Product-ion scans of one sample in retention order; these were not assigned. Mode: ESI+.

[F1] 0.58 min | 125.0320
84.9589 100
102.9740 8
120.9793 5

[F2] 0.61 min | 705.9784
231.0252 9
382.2515 9
397.8965 6
436.9558 6
466.2289 11
538.2535 6
581.9996 5
582.0502 10
583.0060 5
596.7984 9
600.8568 4
602.0192 5
622.1795 5
642.5010 8
644.0070 100
645.0042 16
705.9828 30

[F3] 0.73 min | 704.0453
190.9734 9
227.9081 6
227.9261 10
301.9059 6
327.9930 8
351.9676 9
358.8938 6
476.7995 8
512.7053 8
562.0141 6
590.8221 6
592.9920 14
602.0295 14
623.0518 6
640.4152 8
644.0123 100
645.0154 26
685.9853 11

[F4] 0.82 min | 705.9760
83.0177 12
373.9665 7
441.8899 6
453.9865 6
499.9988 10
513.7667 8
518.0054 7
538.0044 10
538.0340 7
541.8034 7
555.8093 7
596.3139 8
617.8898 7
644.0140 100
645.0270 13
685.9860 15
692.8853 6
705.9751 47

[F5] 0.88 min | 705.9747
80.9448 7
84.9099 5
207.0328 10
240.8551 10
311.9419 9
318.3853 9
348.9251 9
395.9695 9
487.7707 8
595.8687 7
602.0051 6
602.0556 6
603.0261 14
616.3207 9
643.8288 5
644.0113 100
682.5215 6
705.9801 44

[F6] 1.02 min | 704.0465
86.0915 5
306.7554 4
357.1468 4
391.9727 4
394.0028 6
408.9979 6
438.8306 5
506.8923 7
553.8750 6
577.7969 5
578.3423 5
601.9274 7
602.0286 12
617.9775 8
644.0070 100
644.9590 7
645.0225 19
656.2364 6

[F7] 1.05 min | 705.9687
218.9117 4
252.9240 6
271.9778 6
317.9578 5
460.8383 4
518.0023 4
563.9799 5
582.0320 5
602.0183 6
622.3574 5
638.0995 5
643.6320 4
643.8735 7
644.0103 100
645.0113 29
646.2516 4
657.9944 4
674.2884 4

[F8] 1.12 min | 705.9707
123.9916 9
253.9718 10
311.9480 6
330.9302 6
395.0132 7
429.9342 6
476.8319 7
514.7469 6
518.0080 10
538.0012 10
572.6282 7
603.0399 6
638.6763 7
644.0109 100
645.0168 18
645.9509 6
670.9081 7
685.9647 6

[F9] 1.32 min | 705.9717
152.0576 4
158.9575 4
169.9597 5
365.0996 4
465.2484 4
501.7559 5
529.9529 4
548.2177 5
559.8111 8
562.0107 4
603.0209 8
613.9486 5
619.8206 6
623.0347 4
632.6155 5
643.8871 4
644.0087 100
645.0058 22

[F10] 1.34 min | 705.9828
125.0272 10
247.8816 8
254.9675 8
330.9385 7
361.7249 9
423.2684 6
580.3381 10
602.0342 13
602.5412 8
603.2905 7
609.3466 11
622.0200 8
644.0100 100
645.0052 13
678.0008 7
687.5766 8
704.0654 8
705.9797 41

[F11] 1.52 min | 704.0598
191.0395 5
205.9948 7
298.9594 4
358.9098 4
373.9700 4
375.9602 5
431.9019 5
438.7787 5
456.0086 8
518.0067 5
564.0762 6
582.0129 6
594.9653 4
602.0272 7
605.7297 4
644.0103 100
644.9996 12
685.9878 4

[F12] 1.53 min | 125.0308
83.0596 6
84.9589 100
102.9711 20
104.0182 7
115.0055 5

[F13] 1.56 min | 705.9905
80.9477 4
86.0947 5
126.0305 8
223.9335 4
315.9382 6
419.8227 5
440.9791 11
520.9020 5
563.0153 6
582.0186 9
585.0379 8
623.0585 7
634.3207 5
637.7666 7
644.0128 100
645.0016 17
646.0153 11
705.9856 44

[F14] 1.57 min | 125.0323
83.0580 6
84.9596 100
102.9688 37
119.9678 9

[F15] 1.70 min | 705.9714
167.9359 6
263.8607 5
301.1602 3
348.8435 4
384.7302 5
424.1132 4
446.8918 4
518.0182 8
538.9376 3
577.4346 5
593.7470 3
599.9612 5
602.0214 12
616.9502 4
630.0802 4
644.0150 100
645.0132 34
705.9813 21

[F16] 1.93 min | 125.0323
84.9586 100
120.9848 11

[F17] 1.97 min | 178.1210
84.9571 8
91.0541 5
98.9749 5
119.0499 18
135.9512 5
136.9232 7
149.0151 10
156.9472 7
166.0374 8
167.0213 5
178.1239 100

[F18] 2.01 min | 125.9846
83.0475 7
84.9585 100
97.9959 5
102.9720 6

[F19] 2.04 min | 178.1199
84.9602 7
90.9705 5
91.0514 10
108.9861 4
119.0490 25
130.9987 5
131.0465 5
149.0089 4
151.1072 5
158.9678 4
159.9436 9
161.0629 3
178.1215 100

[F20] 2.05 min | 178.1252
91.0442 9
92.0531 4
119.0486 8
130.9961 7
136.9330 5
149.0123 4
167.0219 11
178.1225 100

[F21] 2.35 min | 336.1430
151.0976 7
158.0926 8
162.0950 11
176.1034 8
178.0855 6
202.0837 7
202.9238 7
218.1186 9
220.0923 6
232.0560 7
244.1001 7
261.1012 12
262.1079 25
263.1157 7
315.9789 15
319.2017 9
331.2144 11
336.1433 100

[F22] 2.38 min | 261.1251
113.0971 40
147.0089 62
164.9789 38
183.9735 36
186.0691 50
189.0014 40
194.0179 38
204.9292 54
217.9993 38
225.0843 100

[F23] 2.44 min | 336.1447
143.9869 7
153.9265 9
161.0867 7
166.0640 10
179.1291 13
190.1239 8
192.9198 10
207.1244 8
234.1173 19
243.0393 8
262.1071 35
263.1147 18
267.0179 9
300.1168 12
308.1561 12
314.9148 8
331.2110 9
336.1444 100

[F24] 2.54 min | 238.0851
133.0765 8
152.1438 4
154.0595 7
163.9385 6
165.8947 6
177.0196 9
182.0627 29
186.9951 6
194.0514 10
195.1251 8
197.9911 6
210.0639 7
210.0917 10
213.9396 10
214.9232 5
216.0215 7
224.9910 8
238.0859 100

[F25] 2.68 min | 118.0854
97.0132 11
118.0846 100

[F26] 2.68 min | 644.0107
120.9830 7
247.9444 6
277.0006 8
356.0742 6
388.1088 6
440.0546 7
512.8536 8
551.4997 8
561.9943 7
591.7386 9
602.0287 7
603.0284 10
603.2607 8
628.7245 8
633.8156 6
641.0051 13
641.5369 13
644.0102 100

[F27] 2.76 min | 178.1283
118.9658 24
119.0488 100
131.0000 60
155.9700 30
159.1377 47

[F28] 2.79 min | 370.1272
89.0609 8
163.1023 10
171.9527 9
174.1324 10
186.9171 7
253.9135 9
271.9298 8
284.0897 7
289.1405 9
304.7495 7
307.0359 11
323.8421 6
331.9449 7
339.9963 11
355.9431 7
367.9633 7
368.1792 9
370.1258 100

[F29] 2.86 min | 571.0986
279.0905 13
293.0135 17
301.0721 100
302.0746 16
303.0702 5

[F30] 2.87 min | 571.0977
279.0915 9
293.0148 18
294.0163 3
301.0726 100
302.0765 15
303.0693 5

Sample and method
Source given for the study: Homo sapiens
Mass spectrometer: maXis
Study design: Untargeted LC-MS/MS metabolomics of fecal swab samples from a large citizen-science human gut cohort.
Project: AmericanGut3K dataset
Keywords: Fecal
